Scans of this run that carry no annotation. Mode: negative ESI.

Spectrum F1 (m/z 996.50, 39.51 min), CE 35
large, >50%: 849.49, 867.53, 868.61, 979.53
medium, 15-50%: 583.51, 850.50, 978.66, 980.51
small, <15%: 339.31, 340.43, 436.36, 437.19, 454.23, 584.38, 679.36, 735.30, 736.39, 752.60, 753.61, 806.38, 898.51, 961.46

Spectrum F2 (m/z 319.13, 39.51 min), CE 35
large, >50%: 113.92
medium, 15-50%: 203.97, 213.15, 275.21
small, <15%: 169.16, 261.17, 272.94, 283.13, 301.18

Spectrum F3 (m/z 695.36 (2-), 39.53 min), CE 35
large, >50%: 637.41, 646.46, 1293.75
medium, 15-50%: 678.27, 1275.68, 1294.83, 1311.63
small, <15%: 553.80, 629.21, 677.61, 685.70, 1258.58, 1276.80, 1278.08, 1291.79, 1292.84, 1309.73, 1312.76

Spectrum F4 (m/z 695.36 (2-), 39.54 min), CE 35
large, >50%: 646.66, 1293.72, 1294.80
medium, 15-50%: 637.64, 666.46, 678.08, 1275.64, 1276.80, 1311.61, 1312.82
small, <15%: 549.48, 609.65, 629.63, 647.59, 649.71, 674.55, 679.30, 686.59, 935.89, 1258.66, 1295.83, 1313.73

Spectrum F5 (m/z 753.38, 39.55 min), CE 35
large, >50%: 735.46
medium, 15-50%: 438.39, 525.30, 551.46, 631.51, 649.41
small, <15%: 227.27, 324.28, 403.28, 410.30, 421.10, 428.28, 507.09, 514.36, 605.50, 663.25, 666.41, 691.44, 695.49, 717.33, 729.82, 736.32

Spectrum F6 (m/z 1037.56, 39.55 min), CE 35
large, >50%: 993.53
small, <15%: 875.52, 931.61, 949.67, 975.44

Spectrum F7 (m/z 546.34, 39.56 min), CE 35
large, >50%: 529.49
medium, 15-50%: 251.16, 339.33, 460.45, 502.52, 504.46
small, <15%: 164.07, 225.16, 242.56, 320.30, 338.54, 364.14, 381.06, 482.57, 486.20, 489.41, 492.43, 499.72, 505.84, 528.82, 537.90

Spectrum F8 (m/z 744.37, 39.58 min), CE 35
large, >50%: 599.49, 714.44
medium, 15-50%: 572.39, 629.42, 696.32, 726.40
small, <15%: 330.25, 429.35, 573.50, 582.45, 593.53, 611.46, 669.60, 725.80, 727.31

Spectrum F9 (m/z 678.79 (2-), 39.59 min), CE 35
large, >50%: 538.05, 621.47, 630.15, 1260.62, 1278.75
medium, 15-50%: 670.00, 1261.57, 1279.72
small, <15%: 613.45, 622.83, 648.15, 660.84, 661.72, 733.81, 1076.64, 1077.75, 1094.54, 1163.64, 1164.55, 1226.60, 1243.45, 1262.71

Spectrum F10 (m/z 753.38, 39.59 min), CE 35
large, >50%: 735.40
medium, 15-50%: 438.28, 525.34, 551.40, 631.37, 649.43
small, <15%: 227.13, 317.14, 323.33, 324.27, 403.26, 409.95, 421.18, 428.44, 507.29, 549.44, 576.85, 648.39, 723.32, 736.56

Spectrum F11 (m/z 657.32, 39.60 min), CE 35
large, >50%: 528.36
medium, 15-50%: 266.13, 413.38, 639.31, 640.51
small, <15%: 243.23, 248.09, 314.40, 430.32, 487.32, 510.18, 595.46, 610.91, 613.45, 615.39

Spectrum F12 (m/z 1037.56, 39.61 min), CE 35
large, >50%: 993.57
small, <15%: 834.46, 931.58, 949.57, 975.51, 1019.63

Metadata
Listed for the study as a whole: food metagenome, blank sample
Mass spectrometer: LTQ-FT (Thermo Fisher Scientific)
Run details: organism: food metagenome; food: Lactic acid bacteria beverages
Dataset: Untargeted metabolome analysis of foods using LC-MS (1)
